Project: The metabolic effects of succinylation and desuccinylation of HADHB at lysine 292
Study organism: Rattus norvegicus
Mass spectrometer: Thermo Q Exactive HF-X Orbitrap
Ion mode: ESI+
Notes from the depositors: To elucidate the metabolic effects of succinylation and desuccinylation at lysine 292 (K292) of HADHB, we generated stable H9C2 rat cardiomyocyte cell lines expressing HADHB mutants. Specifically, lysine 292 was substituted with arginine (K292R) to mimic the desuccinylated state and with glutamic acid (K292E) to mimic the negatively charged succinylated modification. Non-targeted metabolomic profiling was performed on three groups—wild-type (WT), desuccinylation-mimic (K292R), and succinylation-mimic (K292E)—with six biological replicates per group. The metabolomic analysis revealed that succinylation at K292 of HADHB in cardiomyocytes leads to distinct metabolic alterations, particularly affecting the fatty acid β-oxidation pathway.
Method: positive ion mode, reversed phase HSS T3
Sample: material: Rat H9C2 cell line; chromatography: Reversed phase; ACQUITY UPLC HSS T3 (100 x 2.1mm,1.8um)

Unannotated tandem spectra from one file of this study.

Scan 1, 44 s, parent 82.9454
```
82.9454 <100>
```

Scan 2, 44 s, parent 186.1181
```
104.9925 <100>
124.9380 <48>
167.9785 <3>
186.1167 <19>
```

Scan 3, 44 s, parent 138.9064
```
80.9483 <100>
```

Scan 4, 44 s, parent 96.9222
```
59.9029 <4>
64.6824 <4>
67.9816 <4>
96.9225 <100>
```

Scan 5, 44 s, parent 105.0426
```
60.0815 <100>
102.1082 <15>
```

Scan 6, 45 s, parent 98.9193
```
80.9484 <35>
98.9197 <100>
```

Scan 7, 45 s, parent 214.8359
```
80.9483 <7>
84.0809 <9>
96.9225 <100>
98.9196 <59>
```

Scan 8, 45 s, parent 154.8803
```
80.9483 <11>
96.9225 <100>
110.0720 <12>
136.0484 <60>
137.0533 <4>
```

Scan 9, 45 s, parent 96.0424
```
53.1403 <91>
56.3426 <100>
81.6915 <89>
```

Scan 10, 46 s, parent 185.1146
```
104.9139 <1>
116.8430 <1>
124.9382 <11>
143.9879 <1>
185.1151 <100>
```

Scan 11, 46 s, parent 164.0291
```
62.9821 <100>
80.9482 <3>
82.9455 <20>
120.0039 <38>
120.9665 <3>
164.0298 <25>
```

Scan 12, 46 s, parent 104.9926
```
58.0658 <8>
60.0815 <100>
```

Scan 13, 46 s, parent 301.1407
```
80.9484 <15>
82.9454 <3>
85.0762 <3>
96.9225 <5>
98.9198 <13>
100.9170 <3>
124.9379 <6>
157.1330 <6>
160.0334 <9>
164.9311 <31>
168.9621 <4>
180.9030 <100>
182.9016 <28>
184.8883 <11>
184.9394 <5>
185.9620 <17>
207.9731 <17>
245.0797 <4>
261.0876 <100>
283.0681 <20>
301.1395 <95>
```

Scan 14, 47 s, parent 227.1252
```
80.9485 <9>
84.0809 <4>
86.0971 <14>
124.9378 <8>
166.9341 <8>
168.9644 <94>
169.9852 <100>
227.1263 <97>
```

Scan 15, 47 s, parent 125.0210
```
59.8915 <9>
61.9094 <8>
82.9454 <100>
97.0455 <53>
110.0473 <14>
113.1166 <10>
```

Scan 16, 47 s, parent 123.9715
```
72.0814 <3>
80.0505 <7>
82.0485 <4>
82.9454 <100>
84.0817 <4>
95.0500 <12>
97.0456 <5>
109.0503 <4>
```

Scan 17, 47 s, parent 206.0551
```
86.0970 <31>
146.9809 <100>
164.9307 <9>
206.0556 <28>
```

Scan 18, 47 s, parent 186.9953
```
72.0813 <4>
104.9924 <100>
124.9378 <9>
170.0641 <4>
```

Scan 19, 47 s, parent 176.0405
```
60.0560 <4>
62.9821 <7>
70.0658 <10>
86.9933 <22>
116.0713 <4>
134.0188 <100>
143.0062 <4>
158.0291 <15>
159.0772 <4>
176.0403 <37>
```

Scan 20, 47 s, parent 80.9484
```
53.8188 <1>
61.4461 <1>
80.9483 <100>
```

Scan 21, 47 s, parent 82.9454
```
58.1758 <1>
59.6370 <1>
69.3801 <1>
82.9454 <100>
```

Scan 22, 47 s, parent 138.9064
```
80.9482 <100>
```

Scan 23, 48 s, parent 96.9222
```
54.1637 <4>
56.9596 <4>
57.9313 <4>
78.2092 <3>
96.9224 <100>
```

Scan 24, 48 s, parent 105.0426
```
58.0659 <8>
59.0735 <3>
60.0815 <100>
61.0848 <8>
86.8758 <3>
87.0447 <4>
```

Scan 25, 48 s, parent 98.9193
```
56.0500 <3>
80.9484 <43>
82.0661 <3>
98.9196 <100>
```

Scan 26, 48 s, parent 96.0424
```
60.0905 <89>
60.5998 <97>
75.5094 <94>
90.3356 <100>
```

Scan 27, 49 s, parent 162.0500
```
80.9483 <100>
84.0445 <5>
162.0497 <17>
```

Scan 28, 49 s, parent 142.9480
```
53.3941 <4>
54.8497 <4>
63.8654 <4>
80.8132 <4>
82.9454 <46>
89.8271 <4>
124.9378 <100>
139.8006 <4>
142.9475 <77>
```

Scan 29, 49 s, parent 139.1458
```
80.9483 <100>
```

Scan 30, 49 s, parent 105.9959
```
60.0450 <100>
60.0815 <72>
61.0848 <67>
```

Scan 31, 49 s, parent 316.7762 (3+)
```
80.9483 <100>
82.9454 <69>
138.9069 <4>
140.9037 <7>
164.9309 <63>
174.0143 <5>
176.0653 <15>
186.9125 <6>
198.8626 <7>
199.9906 <6>
200.8588 <4>
222.8876 <7>
244.8699 <9>
```

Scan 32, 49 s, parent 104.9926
```
60.0815 <100>
61.9021 <8>
```

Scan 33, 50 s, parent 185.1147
```
69.9978 <1>
124.9380 <9>
137.0609 <1>
142.9475 <1>
185.1151 <100>
```

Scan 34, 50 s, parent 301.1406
```
80.9483 <7>
82.9454 <6>
96.9225 <4>
98.9197 <20>
100.9170 <7>
124.9379 <4>
135.0035 <7>
160.0341 <10>
161.0181 <5>
162.0497 <40>
164.9308 <20>
180.9030 <88>
182.9017 <22>
183.1091 <23>
184.8882 <7>
184.9799 <8>
185.9588 <6>
207.9731 <15>
245.0755 <4>
261.0875 <54>
283.0678 <6>
301.1395 <100>
```

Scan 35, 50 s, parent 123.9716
```
80.0497 <6>
82.9455 <100>
95.0501 <7>
97.0457 <16>
```

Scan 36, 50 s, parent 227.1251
```
80.9484 <6>
82.9454 <2>
86.0971 <11>
104.9926 <20>
124.9379 <7>
166.9347 <6>
168.9645 <68>
169.9853 <62>
227.1263 <100>
```

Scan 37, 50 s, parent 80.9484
```
51.7549 <1>
52.6075 <1>
73.2901 <2>
80.9483 <100>
```

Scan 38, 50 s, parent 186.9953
```
104.9923 <100>
```

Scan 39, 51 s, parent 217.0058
```
85.0289 <13>
96.9224 <12>
98.9194 <25>
135.0034 <100>
160.0355 <4>
180.9028 <7>
```

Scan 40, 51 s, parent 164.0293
```
62.9826 <100>
80.9484 <10>
82.9454 <64>
120.0037 <25>
120.9664 <5>
164.0294 <15>
```

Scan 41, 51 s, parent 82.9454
```
77.1327 <1>
78.3996 <1>
82.9454 <100>
```

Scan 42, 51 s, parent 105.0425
```
58.0659 <9>
59.9512 <7>
60.0814 <100>
```

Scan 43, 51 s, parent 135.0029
```
62.9821 <12>
90.0459 <5>
91.0551 <5>
135.0035 <100>
```

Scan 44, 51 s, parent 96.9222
```
57.1502 <3>
65.1337 <3>
72.3284 <4>
72.6723 <3>
96.9225 <100>
```

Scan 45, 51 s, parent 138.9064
```
80.9483 <100>
```

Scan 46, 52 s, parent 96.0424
```
52.7109 <91>
52.8384 <99>
59.7157 <88>
68.2011 <100>
```

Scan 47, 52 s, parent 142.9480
```
82.9455 <28>
124.8390 <4>
124.9380 <100>
142.9476 <67>
```

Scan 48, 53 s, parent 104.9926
```
50.9678 <6>
58.0659 <8>
60.0815 <100>
```

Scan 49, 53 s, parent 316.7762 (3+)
```
80.9483 <100>
82.9454 <67>
138.9070 <4>
140.9036 <7>
164.9309 <61>
186.9125 <6>
198.8628 <7>
199.9910 <5>
200.8589 <4>
222.8877 <7>
244.8700 <10>
```

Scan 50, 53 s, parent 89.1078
```
58.0659 <3>
72.0452 <5>
72.0814 <100>
```

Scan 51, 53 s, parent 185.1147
```
58.9222 <1>
63.9279 <1>
86.0970 <1>
96.9881 <1>
111.0568 <1>
124.9378 <7>
124.9993 <1>
142.9475 <1>
185.1151 <100>
```

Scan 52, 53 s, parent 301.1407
```
80.9483 <7>
82.9454 <4>
98.9198 <14>
100.9170 <5>
160.0334 <5>
162.0496 <8>
164.9310 <19>
180.9030 <87>
182.9017 <22>
183.1091 <4>
184.8882 <7>
184.9794 <22>
185.9615 <6>
207.9732 <8>
242.9397 <3>
245.0755 <7>
261.0879 <27>
301.1394 <100>
```

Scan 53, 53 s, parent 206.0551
```
62.9824 <3>
82.9457 <6>
86.0973 <30>
146.9811 <100>
164.9309 <18>
206.0550 <27>
```

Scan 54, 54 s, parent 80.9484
```
59.5176 <2>
80.9483 <100>
```

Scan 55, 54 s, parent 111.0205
```
77.9994 <25>
78.9991 <16>
84.0817 <23>
87.0046 <27>
88.0046 <100>
89.0020 <14>
97.0097 <10>
```

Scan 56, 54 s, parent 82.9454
```
60.4764 <1>
66.9819 <1>
82.9454 <100>
```

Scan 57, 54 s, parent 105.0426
```
58.0659 <13>
60.0816 <100>
61.0848 <6>
```

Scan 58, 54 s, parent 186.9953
```
104.9923 <100>
```

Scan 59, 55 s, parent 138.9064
```
80.9483 <100>
```

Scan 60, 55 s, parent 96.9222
```
96.9224 <100>
```
